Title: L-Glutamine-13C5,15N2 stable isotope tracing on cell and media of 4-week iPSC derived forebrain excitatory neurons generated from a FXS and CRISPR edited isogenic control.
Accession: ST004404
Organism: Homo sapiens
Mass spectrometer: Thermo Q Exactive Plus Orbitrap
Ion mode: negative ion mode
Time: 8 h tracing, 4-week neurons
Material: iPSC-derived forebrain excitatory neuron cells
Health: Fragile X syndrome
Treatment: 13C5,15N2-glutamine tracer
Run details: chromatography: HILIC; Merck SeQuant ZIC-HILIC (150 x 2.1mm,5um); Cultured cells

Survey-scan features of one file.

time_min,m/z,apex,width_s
10.80,330.842,8.5e4,10
10.80,405.119,8.5e4,16
10.80,314.877,7.4e4,9
10.80,338.854,6.0e4,11
10.82,80.964,4.4e5,107
10.82,93.033,4.1e5,46
10.82,115.039,3.0e5,74
10.82,176.932,1.7e5,17
10.82,129.018,1.7e5,35
10.82,96.951,1.3e5,6
10.82,173.008,1.3e5,26
10.82,122.975,1.1e5,55
10.82,238.879,9.7e4,13
10.82,216.897,9.6e4,13
10.82,105.018,6.0e4,144
10.85,238.891,1.5e5,14
10.85,207.014,1.3e5,7
10.85,260.873,1.1e5,7
10.85,358.841,8.1e4,14
10.87,390.982,3.2e5,3
10.87,270.926,2.3e5,4
10.87,158.934,2.1e5,23
10.87,111.008,1.4e5,28
10.87,348.903,1.4e5,5
10.87,253.914,9.2e4,6
10.87,330.892,8.7e4,5
10.87,254.911,8.6e4,6
10.87,176.001,7.1e4,6
10.87,389.985,6.5e4,4
10.87,153.066,5.5e4,22
10.88,427.100,9.8e4,10
10.90,311.169,3.3e5,80
10.90,325.185,2.9e5,86
10.90,135.030,1.7e5,9
10.90,265.148,1.4e5,62
10.90,297.153,1.3e5,74
10.90,98.035,1.3e5,10
10.90,237.091,1.2e5,16
10.90,339.200,1.1e5,10
10.90,176.057,1.0e5,6
10.90,199.073,9.2e4,6
10.90,230.068,7.9e4,6
10.90,189.040,7.6e4,10
10.90,93.044,7.2e4,19
10.90,139.006,7.2e4,15
10.90,224.906,7.0e4,7
10.90,188.093,6.8e4,6
10.90,135.011,6.8e4,15
10.90,257.116,6.3e4,4
10.90,185.027,6.3e4,109
10.90,72.992,6.2e4,22
10.90,215.093,6.1e4,6
10.90,406.903,1.9e5,5
10.92,170.996,2.5e5,136
10.92,208.934,1.3e5,39
10.92,313.931,6.0e4,40
10.95,239.101,2.8e5,20
10.95,155.065,5.8e4,32
10.97,145.097,3.1e5,20
10.97,217.119,1.8e5,20
10.99,128.034,3.3e5,41
11.02,232.925,2.6e5,125
11.02,427.136,7.5e4,12
11.04,174.954,1.6e5,138
11.07,104.034,5.6e4,132
11.09,213.089,9.4e4,7
11.09,156.056,9.2e4,7
11.09,200.057,8.2e4,7
11.09,169.051,6.5e4,6
11.09,176.082,6.4e4,6
11.09,185.046,6.3e4,6
11.10,230.104,6.8e4,4
11.10,255.100,6.0e4,4
11.10,226.073,5.9e4,6
11.12,134.035,5.0e5,6
11.12,159.067,3.7e5,6
11.12,93.008,2.5e5,6
11.12,119.024,2.1e5,6
11.12,149.046,2.0e5,6
11.12,172.062,2.0e5,7
11.12,202.073,2.0e5,6
11.12,160.051,1.9e5,6
11.12,116.024,1.6e5,6
11.12,198.078,1.6e5,6
11.12,216.089,1.5e5,6
11.12,146.035,1.5e5,6
11.12,190.073,1.4e5,6
11.12,214.073,1.4e5,6
11.12,174.066,1.2e5,7
11.12,158.046,1.1e5,6
11.12,120.019,1.1e5,4
11.12,183.067,9.9e4,7
11.12,196.062,9.8e4,7
11.12,203.093,9.7e4,6
11.12,178.061,9.6e4,7
11.12,228.089,9.3e4,4
11.12,200.094,9.3e4,9
11.12,205.073,9.2e4,4
11.12,158.035,9.1e4,4
11.12,174.078,8.5e4,4
11.12,89.013,8.5e4,6
11.12,225.089,8.3e4,4
11.12,212.094,8.2e4,9
11.12,142.040,8.1e4,4
11.12,161.082,8.1e4,7
11.12,191.093,7.9e4,7
11.12,241.084,7.8e4,4
11.12,164.082,7.6e4,12
11.12,229.084,7.2e4,4
11.12,146.054,6.8e4,9
11.12,140.045,6.7e4,6
11.12,165.077,6.6e4,10
11.12,243.100,6.5e4,4
11.12,199.073,6.2e4,6
11.12,177.041,6.1e4,6
11.12,242.104,6.0e4,4
11.12,232.084,6.0e4,4
11.12,233.924,5.9e4,36
11.12,240.089,5.5e4,4
11.16,113.023,4.7e5,70
11.16,124.039,3.3e5,36
11.16,129.055,3.2e5,65
11.16,115.039,3.0e5,49
11.16,173.957,2.5e5,249
11.16,74.992,2.1e5,44
11.19,115.075,4.8e5,32
11.21,166.053,4.6e5,234
11.24,91.029,3.4e5,6
11.36,80.010,8.5e4,284
11.41,145.051,3.6e5,17
11.41,74.992,2.4e5,25
11.41,136.051,2.1e5,9
11.41,172.062,7.3e4,16
11.41,146.035,6.5e4,16
11.41,173.046,6.1e4,10
11.43,194.939,7.7e4,89
11.43,177.077,6.3e4,16
11.45,198.954,6.4e4,141
11.48,139.974,5.7e4,100
11.50,115.075,4.2e5,12
11.50,77.968,5.8e4,100
11.53,228.932,1.7e5,82
11.53,196.935,5.4e4,81
11.55,131.081,2.4e5,22
11.58,115.075,4.5e5,4
11.58,93.033,3.9e5,13
11.58,136.051,1.6e5,7
11.62,122.966,1.3e5,93
11.62,244.906,7.1e4,84
11.62,222.915,6.0e4,52
11.65,314.848,5.9e4,25
11.67,115.075,4.0e5,7
11.67,113.023,3.6e5,6
11.67,262.908,5.6e4,31
11.70,129.055,2.9e5,9
11.70,156.942,1.0e5,92
11.70,315.849,8.2e4,32
11.70,204.913,6.6e4,86
11.70,123.901,6.3e4,87
11.70,159.893,6.2e4,38
11.72,105.935,5.7e4,86
11.75,237.871,4.4e5,39
11.75,242.873,2.6e5,38
11.75,91.029,1.3e5,7
11.75,316.848,8.6e4,37
11.77,318.848,1.2e5,32
11.77,162.893,9.8e4,41
11.77,160.892,7.4e4,33
11.79,236.870,2.9e5,36
11.79,239.871,2.8e5,36
11.79,180.957,2.6e5,86
11.79,140.965,1.3e5,87
11.79,78.958,7.3e4,102
11.79,286.923,6.1e4,76
11.82,234.872,4.3e5,39
11.82,113.023,3.3e5,7
11.82,83.024,3.1e5,19
11.82,129.055,3.0e5,12
11.82,188.939,7.2e4,86
11.82,156.894,6.6e4,38
11.82,147.067,5.6e4,7
11.84,238.870,4.7e5,40
11.84,74.992,2.3e5,10
11.84,312.850,7.0e4,33
11.90,246.930,1.2e5,80
11.92,93.033,4.0e5,6
11.92,91.029,2.0e5,9
11.92,238.949,6.0e4,73
11.94,268.925,6.7e4,76
11.94,172.976,5.7e4,86
11.99,129.055,3.0e5,10
11.99,91.021,2.8e5,10
12.04,113.023,3.6e5,17
12.04,175.062,1.0e5,10
12.04,160.051,6.6e4,4
12.04,147.067,6.3e4,10
12.04,187.062,6.1e4,6
12.06,93.033,4.1e5,9
12.06,162.959,3.7e5,90
12.06,74.992,2.7e5,72
12.06,132.983,6.0e4,74
12.08,178.933,6.0e4,87
12.13,170.942,1.1e5,13
12.18,91.029,3.4e5,13
12.21,136.050,2.6e5,9
12.21,93.008,8.1e4,13
12.21,146.071,6.7e4,20
12.21,116.024,5.5e4,20
12.23,145.051,3.9e5,16
12.23,211.106,1.2e5,19
12.23,108.019,1.1e5,10
12.23,114.018,7.4e4,14
12.23,171.113,6.3e4,26
12.23,289.126,6.0e4,14
12.23,134.071,5.7e4,9
12.23,249.145,1.6e5,23
12.30,159.113,1.3e5,25
12.30,285.123,9.4e4,27
12.33,126.904,6.5e4,135
12.37,115.075,4.8e5,42
12.37,209.009,1.2e5,17
12.45,185.118,7.4e4,91
12.47,395.251,3.3e5,15
12.47,203.088,2.6e5,32
12.47,145.091,1.6e5,9
12.47,307.029,5.6e4,23
12.49,152.072,2.2e5,53
12.49,321.167,7.4e4,17
12.49,146.965,6.6e4,26
12.50,291.056,1.9e5,25
12.50,411.199,7.1e4,20
12.52,325.162,1.9e5,17
12.54,237.124,5.0e5,83
12.54,243.081,1.9e5,29
12.54,151.117,1.7e5,17
12.54,221.154,1.7e5,59
12.54,294.179,1.6e5,69
12.54,191.019,1.4e5,71
12.54,371.177,1.3e5,19
12.54,236.105,1.1e5,56
12.54,265.057,8.3e4,20
12.54,220.146,5.7e4,33
12.54,347.162,5.6e4,15
12.54,459.143,5.5e4,20
12.55,353.179,1.7e5,16
12.57,169.097,3.9e5,62
12.57,331.184,2.2e5,18
12.57,146.094,2.2e5,17
12.57,314.190,1.8e5,24
12.57,117.928,1.4e5,32
12.57,195.905,1.1e5,42
12.57,411.169,9.6e4,22
12.57,219.066,9.2e4,29
12.57,272.884,9.1e4,30
12.57,229.080,7.4e4,10
12.57,100.932,7.1e4,14
12.57,109.076,6.3e4,245
12.57,115.920,5.6e4,17
12.59,134.035,4.8e5,7
12.59,121.051,4.5e5,7
12.59,92.024,4.4e5,7
12.59,120.056,4.3e5,13
12.59,130.040,4.3e5,7
12.59,157.051,4.1e5,6
12.59,133.051,3.8e5,7
12.59,171.067,3.8e5,7
12.59,159.067,3.5e5,9
12.59,175.062,3.5e5,7
12.59,150.066,3.4e5,9
12.59,107.024,3.1e5,7
12.59,90.008,3.1e5,12
12.59,162.066,3.0e5,6
12.59,124.050,2.8e5,10
12.59,186.078,2.8e5,7
12.59,147.067,2.7e5,7
12.59,189.078,2.6e5,7
12.59,187.062,2.5e5,7
12.59,108.019,2.4e5,7
12.59,110.035,2.4e5,7
12.59,160.051,2.4e5,6
12.59,149.046,2.3e5,7
12.59,202.073,2.2e5,6
12.59,172.062,2.2e5,6
12.59,119.024,2.2e5,6
12.59,93.008,2.1e5,7
12.59,177.077,2.1e5,7
12.59,146.035,1.9e5,7
12.59,173.046,1.9e5,7
12.59,198.078,1.9e5,7
12.59,133.040,1.8e5,7
12.59,144.056,1.7e5,7
12.59,150.030,1.7e5,6
12.59,116.024,1.7e5,6
12.59,166.061,1.6e5,7
12.59,216.089,1.6e5,6
12.59,190.073,1.5e5,6
12.59,173.082,1.5e5,9
12.59,201.078,1.4e5,7
12.59,152.046,1.4e5,7
12.59,146.071,1.4e5,7
12.59,228.089,1.4e5,3
12.59,214.073,1.4e5,4
12.59,178.062,1.3e5,7
12.59,140.046,1.2e5,6
12.59,120.019,1.2e5,7
12.59,158.046,1.2e5,6
12.59,134.071,1.2e5,4
12.59,123.019,1.2e5,7
12.59,174.066,1.2e5,7
12.59,114.018,1.2e5,22
12.59,225.089,1.1e5,3
12.59,184.062,1.1e5,7
12.59,138.030,1.1e5,7
12.59,210.078,1.1e5,7
12.59,419.151,1.0e5,18
12.59,161.082,1.0e5,10
12.59,205.073,9.7e4,6
12.59,244.084,9.5e4,3
12.59,200.057,9.5e4,7
12.59,255.100,9.3e4,4
12.59,203.057,9.3e4,25
12.59,203.093,9.2e4,6
12.59,174.078,9.2e4,6
12.59,213.089,8.8e4,7
12.59,147.030,8.7e4,10
12.59,200.094,8.7e4,7
12.59,241.084,8.7e4,3
12.59,232.084,8.6e4,4
12.59,135.019,8.6e4,6
12.59,199.062,8.5e4,7
12.59,183.067,8.4e4,13
12.59,196.062,8.4e4,6
12.59,135.067,8.3e4,6
12.59,243.100,8.0e4,4
12.59,191.093,7.4e4,6
12.59,213.078,7.2e4,10
12.59,153.030,6.9e4,7
12.59,212.094,6.9e4,10
12.59,230.104,6.9e4,4
12.59,165.077,6.9e4,6
12.59,242.105,6.1e4,4
12.59,357.027,5.9e4,30
12.59,224.094,5.5e4,4
12.61,108.056,1.2e5,9
12.61,114.933,5.9e4,35
12.61,99.925,5.7e4,35
12.61,170.081,5.7e4,141
12.64,80.964,4.1e5,19
12.64,145.103,1.8e5,10
12.64,230.076,1.2e5,32
12.64,251.063,1.1e5,23
12.64,145.105,6.4e4,27
12.66,145.086,7.4e4,23
12.66,127.075,5.5e4,139
12.69,126.055,4.4e5,22
12.71,213.186,1.1e5,280
12.71,283.074,8.3e4,16
12.71,151.075,5.7e4,129
12.74,115.075,4.7e5,25
12.78,77.968,5.9e4,29
12.81,158.126,7.7e4,181
12.81,140.965,7.6e4,14
12.83,180.957,1.1e5,16
12.83,228.932,7.2e4,14
12.88,126.055,3.6e5,43
12.88,341.192,3.8e5,13
12.90,93.000,7.9e4,168
12.90,404.105,6.0e4,39
12.95,121.028,3.7e5,241
12.98,413.162,6.7e4,29
12.98,217.119,5.7e4,16
13.00,178.059,4.1e5,29
13.02,173.096,1.1e5,13
13.02,154.086,1.0e5,168
13.02,384.193,8.9e4,23
13.02,173.097,5.9e4,13
13.05,174.101,2.4e5,22
13.05,565.294,2.1e5,16
13.05,179.124,1.8e5,22
13.05,695.441,9.9e4,12
13.05,587.276,6.1e4,20
13.05,391.181,2.5e5,26
13.07,347.216,4.5e5,13
13.07,521.329,4.4e5,13
13.07,156.077,4.0e5,23
13.07,258.082,1.8e5,26
13.07,341.109,9.9e4,23
13.07,385.173,9.4e4,18
13.08,515.221,1.1e5,19
13.10,132.085,2.1e5,22
13.10,213.084,1.9e5,30
13.10,369.187,1.1e5,21
13.12,211.060,9.4e4,17
13.14,155.045,1.9e5,27
13.14,125.071,1.4e5,40
13.14,543.296,9.3e4,14
13.14,195.051,9.3e4,91
13.14,250.085,8.7e4,7
13.14,229.062,8.1e4,26
13.14,270.111,7.2e4,12
